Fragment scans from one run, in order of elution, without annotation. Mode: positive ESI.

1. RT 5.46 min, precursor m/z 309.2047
VERY STRONG (60-100%): 309.207. MEDIUM (5-25%): 80.949 / 107.965 / 133.964 / 139.076 / 140.904 / 153.009 / 158.972 / 174.008 / 189.042 / 192.074 / 202.070 / 215.100 / 217.139 / 219.877 / 225.049 / 228.842 / 243.920 / 249.105 / 251.145 / 256.133 / 267.206 / 273.022 / 280.992 / 285.015 / 289.291 / 307.152 / 307.176.

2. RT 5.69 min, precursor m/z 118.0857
VERY STRONG (60-100%): 118.084. MEDIUM (5-25%): 76.939 / 93.958 / 112.954 / 113.967.

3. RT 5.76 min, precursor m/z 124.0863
VERY STRONG (60-100%): 124.087. MEDIUM (5-25%): 122.029.

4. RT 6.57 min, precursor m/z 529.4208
VERY STRONG (60-100%): 240.232 / 529.420. MEDIUM (5-25%): 102.055 / 113.128 / 128.073 / 133.065 / 163.030 / 167.070 / 183.177 / 235.062 / 240.194 / 241.239 / 267.086 / 345.269. WEAK (0-5%): 84.046 / 101.079 / 109.126 / 110.058 / 127.089 / 129.079 / 161.061 / 200.202 / 201.128 / 226.215 / 397.144 / 400.347 / 417.297 / 418.304.

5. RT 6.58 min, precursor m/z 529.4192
VERY STRONG (60-100%): 240.232 / 529.422. MEDIUM (5-25%): 128.069 / 226.216 / 235.058 / 240.199 / 241.234 / 267.084 / 309.249 / 345.273. WEAK (0-5%): 89.029 / 110.060 / 129.076 / 167.069 / 183.177 / 225.078 / 269.254 / 283.271 / 346.281 / 360.261 / 401.940 / 417.297 / 418.292 / 438.864 / 469.403.

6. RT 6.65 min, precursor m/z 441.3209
VERY STRONG (60-100%): 181.049. MEDIUM (5-25%): 109.064 / 113.133 / 153.054 / 182.054 / 199.058 / 200.063. WEAK (0-5%): 79.054 / 80.058 / 81.075 / 97.063 / 107.048 / 110.073 / 125.056 / 131.084 / 154.055 / 163.044 / 171.053 / 181.005 / 184.052 / 384.325 / 385.165.

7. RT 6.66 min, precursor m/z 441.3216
VERY STRONG (60-100%): 181.049. MEDIUM (5-25%): 109.064 / 113.130 / 125.059 / 153.055 / 182.053 / 199.062 / 200.065. WEAK (0-5%): 79.055 / 80.055 / 81.069 / 120.052 / 137.067 / 172.086 / 183.054 / 217.096 / 232.122 / 260.037 / 263.146 / 356.858 / 375.131.

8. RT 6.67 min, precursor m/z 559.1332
VERY STRONG (60-100%): 559.132. WEAK (0-5%): 82.944 / 115.961 / 210.015 / 223.064 / 255.018 / 263.135 / 273.143 / 282.247 / 287.009 / 295.207 / 299.060 / 300.061 / 300.079 / 349.709 / 355.061 / 357.078 / 365.757 / 390.801 / 391.992 / 394.184 / 409.786 / 449.053 / 476.897 / 497.255 / 521.291 / 522.732 / 556.543.

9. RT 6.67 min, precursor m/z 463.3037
VERY STRONG (60-100%): 463.302. MEDIUM (5-25%): 299.069 / 351.181. WEAK (0-5%): 205.072 / 207.031 / 209.000 / 223.063 / 225.045 / 237.099 / 239.052 / 253.133 / 277.109 / 295.157 / 297.082 / 302.022 / 319.148 / 355.903 / 359.025 / 379.105 / 388.195 / 404.876 / 409.912 / 420.842 / 421.805 / 458.412.

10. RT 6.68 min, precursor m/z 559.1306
VERY STRONG (60-100%): 559.131. WEAK (0-5%): 184.888 / 223.062 / 225.048 / 226.043 / 227.053 / 268.996 / 282.051 / 297.082 / 301.058 / 355.074 / 356.065 / 357.070 / 360.956 / 371.109 / 373.094 / 431.090 / 553.624.

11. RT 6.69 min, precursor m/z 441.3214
VERY STRONG (60-100%): 181.050. STRONG (25-60%): 199.060. MEDIUM (5-25%): 109.064 / 113.141 / 153.052 / 182.057. WEAK (0-5%): 107.050 / 109.030 / 125.060 / 126.069 / 137.057 / 138.065 / 154.058 / 163.036 / 171.057 / 186.997 / 191.170 / 194.016 / 197.976 / 200.067 / 207.028 / 216.000 / 217.064 / 218.872 / 230.113 / 312.157 / 404.690 / 415.240.

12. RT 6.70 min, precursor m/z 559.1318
VERY STRONG (60-100%): 559.131. WEAK (0-5%): 197.984 / 199.137 / 223.057 / 224.063 / 225.050 / 226.043 / 227.047 / 250.990 / 267.016 / 283.050 / 285.046 / 287.005 / 301.055 / 302.060 / 303.945 / 332.948 / 344.024 / 357.052 / 358.066 / 371.099 / 372.106 / 373.101 / 374.114 / 375.116 / 380.739 / 385.168 / 432.098.

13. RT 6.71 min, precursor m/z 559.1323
VERY STRONG (60-100%): 559.135. WEAK (0-5%): 82.944 / 113.081 / 122.096 / 151.002 / 154.951 / 184.881 / 188.992 / 190.905 / 208.027 / 208.114 / 209.047 / 219.120 / 223.055 / 227.039 / 229.038 / 299.054 / 299.082 / 301.224 / 313.189 / 357.059 / 359.038 / 372.068 / 375.075 / 425.444 / 427.261 / 460.853 / 506.974.

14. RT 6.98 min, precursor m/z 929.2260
VERY STRONG (60-100%): 929.225. MEDIUM (5-25%): 149.047 / 223.067 / 225.047 / 299.060 / 355.060 / 356.068 / 357.072 / 371.107 / 372.117. WEAK (0-5%): 101.069 / 236.991 / 281.052 / 300.055 / 347.970 / 373.109 / 376.077 / 429.094 / 430.094 / 431.086 / 445.092 / 445.129 / 446.119 / 447.126 / 449.138 / 485.864 / 732.845 / 918.163.

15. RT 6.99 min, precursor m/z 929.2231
VERY STRONG (60-100%): 929.222. MEDIUM (5-25%): 223.071 / 299.062 / 355.073 / 371.106 / 372.095 / 373.099 / 445.114 / 446.105 / 447.109. WEAK (0-5%): 209.033 / 217.092 / 264.118 / 268.006 / 283.029 / 285.008 / 297.074 / 300.063 / 320.223 / 356.055 / 357.072 / 359.041 / 429.083 / 430.086 / 431.088 / 522.128 / 912.556 / 918.241.

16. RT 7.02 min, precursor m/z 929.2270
VERY STRONG (60-100%): 929.221. MEDIUM (5-25%): 226.045 / 266.997 / 285.009 / 298.083 / 299.066 / 355.076 / 356.068 / 371.103 / 372.100 / 430.090 / 445.117 / 446.111 / 925.016. WEAK (0-5%): 191.007 / 224.073 / 225.040 / 237.981 / 243.953 / 270.967 / 286.017 / 301.063 / 302.064 / 357.075 / 360.028 / 373.079 / 418.999 / 447.116.

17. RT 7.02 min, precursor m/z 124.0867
VERY STRONG (60-100%): 124.086. MEDIUM (5-25%): 123.057 / 123.091 / 124.037 / 124.055.

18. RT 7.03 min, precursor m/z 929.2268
VERY STRONG (60-100%): 929.227. MEDIUM (5-25%): 223.062 / 281.050 / 299.066 / 300.061 / 355.075 / 371.105 / 445.124 / 446.123. WEAK (0-5%): 110.072 / 149.044 / 225.040 / 268.005 / 301.057 / 357.068 / 358.076 / 360.019 / 372.091 / 372.200 / 373.089 / 403.723 / 418.995 / 430.089 / 432.088 / 442.147 / 447.116 / 534.969 / 925.025.

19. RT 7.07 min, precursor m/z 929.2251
VERY STRONG (60-100%): 929.228. MEDIUM (5-25%): 355.073 / 359.029 / 371.100 / 372.103 / 373.099 / 445.120 / 446.116. WEAK (0-5%): 147.070 / 149.044 / 167.054 / 207.030 / 208.033 / 223.058 / 226.051 / 227.018 / 266.998 / 281.054 / 285.011 / 287.009 / 297.079 / 299.068 / 307.044 / 343.016 / 356.075 / 357.049 / 430.085 / 925.013.

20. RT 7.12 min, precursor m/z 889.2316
VERY STRONG (60-100%): 239.095 / 429.088. STRONG (25-60%): 207.032 / 285.007 / 299.062 / 355.070 / 356.072 / 430.090. MEDIUM (5-25%): 147.066 / 149.043 / 150.043 / 167.058 / 221.082 / 225.043 / 248.989 / 281.052 / 281.072 / 295.102 / 300.064 / 326.965 / 344.975 / 357.068 / 359.030 / 360.032 / 400.981 / 415.037 / 431.068 / 503.110.

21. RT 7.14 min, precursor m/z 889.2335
VERY STRONG (60-100%): 239.094 / 355.066 / 359.025 / 429.090. STRONG (25-60%): 149.045 / 221.086 / 225.042 / 299.061 / 356.070 / 430.090. MEDIUM (5-25%): 91.057 / 147.062 / 167.052 / 207.032 / 281.051 / 285.011 / 287.000 / 295.099 / 300.062 / 341.017 / 343.010 / 344.977 / 360.038 / 402.970 / 418.989 / 431.081 / 432.088 / 503.100.

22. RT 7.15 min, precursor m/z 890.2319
VERY STRONG (60-100%): 239.094 / 355.069 / 429.087. STRONG (25-60%): 149.044 / 207.032 / 225.041 / 299.060 / 356.071 / 357.072 / 359.026 / 430.090 / 431.088. MEDIUM (5-25%): 147.066 / 150.045 / 167.053 / 221.086 / 226.041 / 240.095 / 241.093 / 266.998 / 268.978 / 281.050 / 285.014 / 295.099 / 300.059 / 313.114 / 344.970 / 415.035.

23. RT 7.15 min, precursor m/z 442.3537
VERY STRONG (60-100%): 442.353. STRONG (25-60%): 270.214 / 330.229 / 424.348. MEDIUM (5-25%): 87.040 / 94.064 / 98.062 / 109.099 / 144.069 / 154.051 / 167.056 / 179.174 / 195.968 / 216.004 / 227.020 / 228.205 / 244.121 / 253.028 / 300.836 / 300.997 / 312.207 / 335.209 / 359.007 / 382.315 / 399.850 / 404.206 / 427.663 / 429.097.

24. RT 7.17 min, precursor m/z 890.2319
VERY STRONG (60-100%): 239.095 / 355.071 / 429.089. STRONG (25-60%): 299.060 / 356.069 / 430.091 / 431.085. MEDIUM (5-25%): 91.057 / 149.042 / 167.054 / 207.030 / 221.082 / 225.043 / 267.000 / 281.048 / 285.010 / 295.105 / 300.059 / 313.115 / 341.017 / 357.066 / 358.065 / 359.030 / 360.025 / 369.120 / 373.081 / 415.041 / 503.109.

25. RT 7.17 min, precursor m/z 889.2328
VERY STRONG (60-100%): 299.061 / 355.070 / 429.089. STRONG (25-60%): 149.044 / 221.083 / 225.042 / 239.095 / 285.008 / 356.072 / 359.027 / 430.090. MEDIUM (5-25%): 147.064 / 167.056 / 240.099 / 266.997 / 267.996 / 281.053 / 283.035 / 295.102 / 300.065 / 301.059 / 341.020 / 357.064 / 360.028 / 415.038 / 416.047 / 431.084 / 503.104.

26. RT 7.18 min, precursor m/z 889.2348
VERY STRONG (60-100%): 355.068 / 429.090. STRONG (25-60%): 149.044 / 225.042 / 239.093 / 299.061 / 359.027 / 430.089. MEDIUM (5-25%): 147.064 / 167.054 / 207.030 / 221.090 / 240.095 / 281.048 / 285.010 / 295.104 / 300.065 / 301.056 / 341.018 / 356.072 / 357.073 / 360.025 / 361.028 / 415.037 / 431.084 / 432.087 / 503.108 / 504.112.

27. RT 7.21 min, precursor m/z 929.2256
VERY STRONG (60-100%): 929.227. MEDIUM (5-25%): 299.066 / 371.101 / 372.100 / 373.098 / 445.123 / 446.121. WEAK (0-5%): 223.065 / 225.043 / 239.103 / 266.995 / 267.999 / 281.054 / 285.010 / 286.010 / 297.082 / 298.086 / 300.062 / 355.071 / 356.073 / 357.068 / 359.027 / 361.028 / 374.092 / 429.086 / 430.090 / 431.078 / 447.123.

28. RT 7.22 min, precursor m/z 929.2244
VERY STRONG (60-100%): 929.226. MEDIUM (5-25%): 355.070 / 371.097 / 372.103 / 373.098 / 445.119. WEAK (0-5%): 167.054 / 207.032 / 223.061 / 225.047 / 267.000 / 268.989 / 281.050 / 285.013 / 286.015 / 287.008 / 299.063 / 300.063 / 301.059 / 356.069 / 357.065 / 360.031 / 429.089 / 430.078 / 431.082 / 446.120 / 447.122 / 448.114.

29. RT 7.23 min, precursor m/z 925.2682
VERY STRONG (60-100%): 922.009. MEDIUM (5-25%): 229.921 / 247.933 / 285.010 / 355.068 / 371.100 / 445.120 / 677.975 / 789.983 / 923.015. WEAK (0-5%): 185.948 / 223.064 / 225.042 / 245.938 / 250.912 / 266.999 / 281.051 / 299.061 / 321.928 / 356.070 / 357.067 / 359.027 / 372.102 / 373.098 / 429.087 / 446.120 / 565.962 / 790.999.

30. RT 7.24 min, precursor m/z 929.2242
VERY STRONG (60-100%): 929.224. MEDIUM (5-25%): 355.069 / 371.101 / 372.101 / 373.097 / 445.119 / 446.115. WEAK (0-5%): 149.044 / 223.063 / 225.041 / 226.042 / 266.998 / 281.049 / 285.008 / 287.009 / 297.083 / 298.084 / 299.061 / 300.057 / 356.071 / 357.071 / 359.030 / 374.098 / 429.090 / 430.087 / 431.087 / 447.118 / 448.117.

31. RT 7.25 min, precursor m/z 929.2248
VERY STRONG (60-100%): 929.225. MEDIUM (5-25%): 355.069 / 371.102 / 372.100 / 373.098 / 446.121. WEAK (0-5%): 167.056 / 207.033 / 223.064 / 224.067 / 225.044 / 266.994 / 268.002 / 281.050 / 285.010 / 297.081 / 299.061 / 300.064 / 356.073 / 357.061 / 359.028 / 360.030 / 429.090 / 430.085 / 431.082 / 432.083 / 445.120 / 447.120.

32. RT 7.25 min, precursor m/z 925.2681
VERY STRONG (60-100%): 922.008. MEDIUM (5-25%): 229.925 / 247.931 / 299.063 / 355.070 / 371.101 / 372.102 / 429.089 / 445.120 / 677.972 / 789.988 / 923.013. WEAK (0-5%): 223.064 / 227.925 / 245.936 / 250.912 / 266.999 / 281.052 / 285.010 / 300.060 / 321.926 / 341.017 / 356.069 / 359.026 / 373.100 / 446.124 / 453.958 / 565.967.

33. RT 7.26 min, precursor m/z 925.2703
VERY STRONG (60-100%): 922.008. MEDIUM (5-25%): 247.930 / 299.061 / 355.069 / 359.024 / 371.102 / 372.103 / 429.088 / 445.119 / 789.990 / 923.010. WEAK (0-5%): 223.064 / 225.042 / 227.924 / 229.922 / 267.001 / 281.050 / 285.013 / 297.085 / 300.059 / 321.929 / 356.070 / 357.066 / 373.101 / 430.087 / 446.121 / 447.122 / 677.984.

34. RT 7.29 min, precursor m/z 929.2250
VERY STRONG (60-100%): 929.225. MEDIUM (5-25%): 225.045 / 299.060 / 355.071 / 356.071 / 371.100 / 372.102 / 373.098 / 445.118 / 446.118. WEAK (0-5%): 149.047 / 223.061 / 226.045 / 266.999 / 281.049 / 285.011 / 286.009 / 297.089 / 298.080 / 300.064 / 301.059 / 357.066 / 359.026 / 361.026 / 429.087 / 430.088 / 431.085 / 447.123.

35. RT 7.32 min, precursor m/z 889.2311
VERY STRONG (60-100%): 355.070 / 429.089. STRONG (25-60%): 149.044 / 225.043 / 239.094 / 299.061 / 356.071 / 359.027 / 430.089. MEDIUM (5-25%): 91.057 / 147.066 / 167.055 / 221.084 / 240.098 / 266.998 / 281.050 / 285.009 / 295.104 / 300.060 / 301.059 / 313.114 / 341.019 / 357.068 / 360.030 / 361.026 / 415.037 / 431.087 / 503.105.

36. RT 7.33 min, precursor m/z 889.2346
VERY STRONG (60-100%): 355.070 / 429.088. STRONG (25-60%): 149.045 / 225.042 / 239.095 / 299.061 / 356.070 / 359.029 / 430.088. MEDIUM (5-25%): 147.065 / 167.055 / 207.033 / 221.084 / 222.086 / 226.045 / 240.096 / 266.998 / 281.052 / 285.008 / 295.103 / 300.062 / 301.060 / 341.018 / 357.068 / 360.031 / 415.035 / 431.087 / 503.109.

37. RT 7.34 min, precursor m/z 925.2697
VERY STRONG (60-100%): 922.010. MEDIUM (5-25%): 225.042 / 229.922 / 247.932 / 267.002 / 281.050 / 285.011 / 299.062 / 300.065 / 355.070 / 356.069 / 359.029 / 371.100 / 372.103 / 373.100 / 429.088 / 445.118 / 446.116 / 677.973 / 789.992 / 923.013. WEAK (0-5%): 149.043 / 207.034 / 223.066 / 286.009 / 297.081 / 341.022 / 357.069.

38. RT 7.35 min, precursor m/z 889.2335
VERY STRONG (60-100%): 355.069 / 429.089. STRONG (25-60%): 225.042 / 239.094 / 299.062 / 356.071 / 359.028 / 430.089. MEDIUM (5-25%): 147.065 / 149.044 / 167.056 / 207.031 / 221.085 / 240.094 / 266.999 / 281.052 / 285.009 / 295.105 / 300.063 / 301.059 / 341.018 / 344.978 / 357.068 / 360.029 / 373.082 / 415.038 / 431.087 / 489.057.

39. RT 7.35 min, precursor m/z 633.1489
VERY STRONG (60-100%): 633.147. MEDIUM (5-25%): 225.043. WEAK (0-5%): 191.007 / 209.007 / 221.073 / 223.061 / 227.039 / 227.063 / 239.100 / 268.971 / 271.030 / 271.971 / 285.013 / 286.012 / 286.996 / 299.059 / 300.061 / 304.055 / 343.053 / 349.206 / 357.074 / 358.071 / 360.045 / 371.123 / 429.088 / 431.086 / 473.107 / 627.341.

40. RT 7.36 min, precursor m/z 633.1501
VERY STRONG (60-100%): 633.152. MEDIUM (5-25%): 301.063. WEAK (0-5%): 91.055 / 191.002 / 197.988 / 198.928 / 207.036 / 210.021 / 213.983 / 223.067 / 225.044 / 226.047 / 227.048 / 244.009 / 250.976 / 267.002 / 281.059 / 285.005 / 286.006 / 297.050 / 299.088 / 300.065 / 356.043 / 357.044 / 357.066 / 358.068 / 359.019 / 455.156.

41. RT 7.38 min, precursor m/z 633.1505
VERY STRONG (60-100%): 633.152. WEAK (0-5%): 139.113 / 162.963 / 223.049 / 225.060 / 225.108 / 227.039 / 268.805 / 296.130 / 301.075 / 311.165 / 349.037 / 356.074 / 357.070 / 372.098 / 396.699 / 443.735 / 448.988 / 480.743 / 492.935 / 493.695 / 537.967 / 548.759 / 560.889 / 570.205 / 608.184 / 631.181 / 631.441.

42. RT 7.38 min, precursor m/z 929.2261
VERY STRONG (60-100%): 929.224. MEDIUM (5-25%): 225.042 / 266.999 / 285.009 / 299.063 / 300.063 / 355.067 / 356.071 / 357.068 / 371.101 / 372.102 / 373.098 / 430.090 / 445.121 / 446.123. WEAK (0-5%): 149.048 / 223.063 / 224.060 / 268.997 / 281.051 / 286.009 / 287.008 / 301.063 / 359.028 / 360.029 / 429.086 / 431.089 / 447.122.

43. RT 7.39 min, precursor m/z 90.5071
VERY STRONG (60-100%): 83.402 / 88.003. STRONG (25-60%): 78.998.

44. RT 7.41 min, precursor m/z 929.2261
VERY STRONG (60-100%): 929.226. MEDIUM (5-25%): 223.063 / 225.043 / 266.999 / 281.050 / 285.009 / 299.063 / 300.063 / 355.069 / 356.070 / 357.070 / 359.030 / 371.101 / 372.101 / 373.101 / 445.119 / 446.123. WEAK (0-5%): 149.044 / 207.033 / 267.997 / 282.051 / 286.012 / 297.084 / 301.063 / 429.090 / 430.090 / 431.087 / 447.120.

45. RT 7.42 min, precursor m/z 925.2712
VERY STRONG (60-100%): 371.102 / 922.011. STRONG (25-60%): 355.070 / 372.101 / 445.120. MEDIUM (5-25%): 149.046 / 207.032 / 223.064 / 225.043 / 247.934 / 266.999 / 281.051 / 285.009 / 297.083 / 299.063 / 300.062 / 356.071 / 357.066 / 359.030 / 373.099 / 429.089 / 430.091 / 431.089 / 446.122 / 447.116 / 677.980 / 789.989 / 923.016.

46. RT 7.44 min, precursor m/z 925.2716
VERY STRONG (60-100%): 922.011. STRONG (25-60%): 299.062 / 355.071 / 371.101. MEDIUM (5-25%): 167.056 / 207.032 / 223.064 / 225.042 / 247.934 / 266.998 / 281.051 / 283.032 / 285.010 / 297.083 / 300.063 / 301.061 / 341.018 / 356.071 / 359.029 / 372.102 / 373.097 / 429.090 / 430.085 / 445.121 / 446.120 / 447.118 / 789.990 / 923.014.

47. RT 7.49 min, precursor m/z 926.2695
VERY STRONG (60-100%): 371.101 / 922.008. STRONG (25-60%): 299.062 / 355.069 / 372.103 / 429.088 / 445.118 / 923.013. MEDIUM (5-25%): 149.044 / 223.063 / 225.042 / 247.930 / 266.999 / 281.049 / 283.031 / 285.010 / 297.083 / 300.062 / 356.069 / 357.067 / 359.029 / 373.099 / 430.091 / 431.086 / 446.122 / 447.117 / 677.978 / 789.990.

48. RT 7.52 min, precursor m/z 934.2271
VERY STRONG (60-100%): 930.226 / 931.224. STRONG (25-60%): 932.224. MEDIUM (5-25%): 934.223.

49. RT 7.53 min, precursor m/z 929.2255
VERY STRONG (60-100%): 929.225. MEDIUM (5-25%): 223.063 / 225.043 / 285.009 / 299.063 / 355.071 / 356.068 / 357.070 / 371.102 / 372.103 / 373.101 / 429.089 / 430.090 / 446.118. WEAK (0-5%): 207.032 / 224.066 / 267.003 / 281.051 / 286.011 / 297.081 / 300.061 / 301.060 / 359.030 / 360.032 / 374.101 / 431.089 / 445.119 / 447.115.

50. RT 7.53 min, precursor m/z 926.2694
VERY STRONG (60-100%): 371.101 / 922.012. STRONG (25-60%): 299.062 / 355.070 / 372.102 / 429.090 / 445.121 / 923.014. MEDIUM (5-25%): 223.063 / 225.044 / 229.920 / 247.934 / 266.999 / 281.052 / 285.011 / 297.082 / 300.064 / 356.070 / 357.068 / 359.028 / 373.100 / 430.091 / 431.087 / 446.120 / 447.116 / 503.109 / 677.974 / 789.994.

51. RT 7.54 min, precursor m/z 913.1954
VERY STRONG (60-100%): 913.193. STRONG (25-60%): 225.044 / 285.006 / 297.085 / 299.063 / 300.064 / 355.066 / 371.106 / 372.106. MEDIUM (5-25%): 207.033 / 209.031 / 223.067 / 227.041 / 245.944 / 281.044 / 282.052 / 287.010 / 301.066 / 356.067 / 357.071 / 359.030 / 373.100 / 374.099 / 429.093 / 445.116 / 446.134 / 505.103 / 911.268.

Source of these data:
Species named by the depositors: Homo sapiens
Acquired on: maXis
Method: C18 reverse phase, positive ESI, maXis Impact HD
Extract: SPE, 100% methanol elution
Material: culture supernatant
Medium: tryptic soy broth
Setting: anaerobic
Strain: Peptoniphilus lacrimalis DNF00528
Project: HMP cultures full set
